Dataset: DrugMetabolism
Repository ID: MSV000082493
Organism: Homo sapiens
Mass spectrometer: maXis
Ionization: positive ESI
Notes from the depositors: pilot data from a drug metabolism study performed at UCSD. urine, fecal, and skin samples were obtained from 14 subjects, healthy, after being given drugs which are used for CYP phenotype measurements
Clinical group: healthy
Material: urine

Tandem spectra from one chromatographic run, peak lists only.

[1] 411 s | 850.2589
peaks = {239.0954: 18, 281.0504: 15, 297.0831: 14, 299.0598: 31, 355.0685: 55, 356.0705: 29, 357.0642: 14, 359.0248: 27, 371.1023: 100, 372.1018: 50, 373.0953: 22, 429.0886: 45, 445.1241: 49, 446.1158: 20}

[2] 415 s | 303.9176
peaks = {191.8830: 18, 234.8943: 27, 236.8871: 18, 250.8820: 16, 250.9109: 18, 252.8998: 64, 254.8975: 14, 262.8911: 45, 264.8825: 16, 280.8985: 100, 281.9022: 23, 282.8969: 29, 298.9104: 37, 302.1697: 32}

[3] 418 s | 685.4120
peaks = {211.0033: 8, 337.1023: 12, 457.1968: 15, 471.0486: 9, 513.2540: 24, 514.2606: 17, 569.3211: 34, 570.3149: 18, 571.3215: 8, 625.3769: 100, 626.3829: 35, 631.8372: 9, 642.2489: 8, 683.5682: 11}

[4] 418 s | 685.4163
peaks = {264.0275: 8, 337.1088: 9, 401.1380: 11, 402.1382: 8, 457.1840: 11, 458.1964: 10, 513.2539: 38, 569.3240: 46, 570.3306: 20, 601.8618: 9, 625.3797: 100, 626.3807: 47, 627.3864: 23, 685.4216: 21}

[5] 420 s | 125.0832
peaks = {83.0536: 17, 85.0321: 9, 102.9491: 11, 108.0202: 9, 115.9619: 11, 116.9664: 11, 125.0858: 100}

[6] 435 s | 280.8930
peaks = {115.0714: 15, 133.0857: 22, 153.0742: 15, 195.1246: 17, 218.9083: 15, 234.8974: 29, 236.9054: 18, 250.8880: 15, 252.9051: 100, 259.8997: 21, 262.8937: 69, 270.9035: 23, 279.0963: 48, 279.1284: 20}

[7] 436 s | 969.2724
peaks = {239.0919: 19, 281.0478: 29, 297.0863: 21, 299.0638: 27, 355.0697: 100, 356.0721: 49, 357.0739: 21, 371.0999: 87, 373.1052: 19, 429.0876: 60, 430.0926: 48, 432.0839: 19, 445.1242: 40, 447.0990: 22}

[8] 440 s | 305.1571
peaks = {191.8855: 6, 209.9179: 5, 218.8733: 5, 234.8919: 6, 236.8983: 7, 250.8855: 7, 252.9068: 9, 262.8880: 6, 264.8829: 5, 280.9039: 21, 282.8963: 8, 298.9119: 8, 300.9104: 11, 305.1571: 100}

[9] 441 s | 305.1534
peaks = {211.8883: 8, 218.9026: 5, 219.9983: 6, 252.9074: 8, 254.9049: 6, 262.8877: 7, 280.9004: 43, 281.9058: 7, 282.9012: 16, 298.9091: 10, 299.9090: 6, 303.1593: 6, 303.2249: 6, 305.1568: 100}

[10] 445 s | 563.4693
peaks = {149.0964: 10, 209.1152: 34, 237.1114: 35, 281.2955: 20, 282.2794: 95, 293.1717: 17, 299.3099: 13, 309.3253: 29, 310.3102: 100, 311.3109: 15, 327.3311: 17, 337.1030: 9, 507.4026: 18, 563.4633: 23}

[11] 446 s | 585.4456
peaks = {111.0774: 10, 153.0988: 11, 158.9862: 9, 184.9690: 10, 268.8145: 9, 283.0402: 10, 320.8873: 10, 326.3100: 9, 357.2933: 11, 381.8060: 10, 407.1645: 12, 558.0525: 12, 583.3375: 11, 585.4488: 100}

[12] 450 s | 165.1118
peaks = {80.0486: 5, 81.0543: 8, 83.0558: 13, 93.0620: 7, 110.0752: 5, 122.0709: 6, 124.0825: 6, 142.0606: 11, 148.0862: 24, 149.0845: 12, 150.1116: 5, 165.1091: 100}

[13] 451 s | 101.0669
peaks = {79.9926: 9, 98.0038: 11, 99.0017: 12, 101.0678: 100}

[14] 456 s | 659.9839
peaks = {289.1736: 9, 351.7415: 8, 484.7892: 8, 507.5465: 7, 547.7346: 8, 561.1851: 8, 570.0705: 8, 572.0695: 8, 578.6763: 8, 587.2369: 9, 604.0348: 8, 604.7325: 9, 617.6924: 8, 659.9852: 100}

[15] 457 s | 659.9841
peaks = {365.8138: 9, 451.2811: 9, 454.1850: 10, 466.6695: 10, 495.5343: 10, 537.8149: 9, 539.1141: 11, 553.2485: 14, 565.2462: 9, 568.7827: 9, 570.1019: 11, 577.6968: 13, 622.0461: 9, 659.9848: 100}
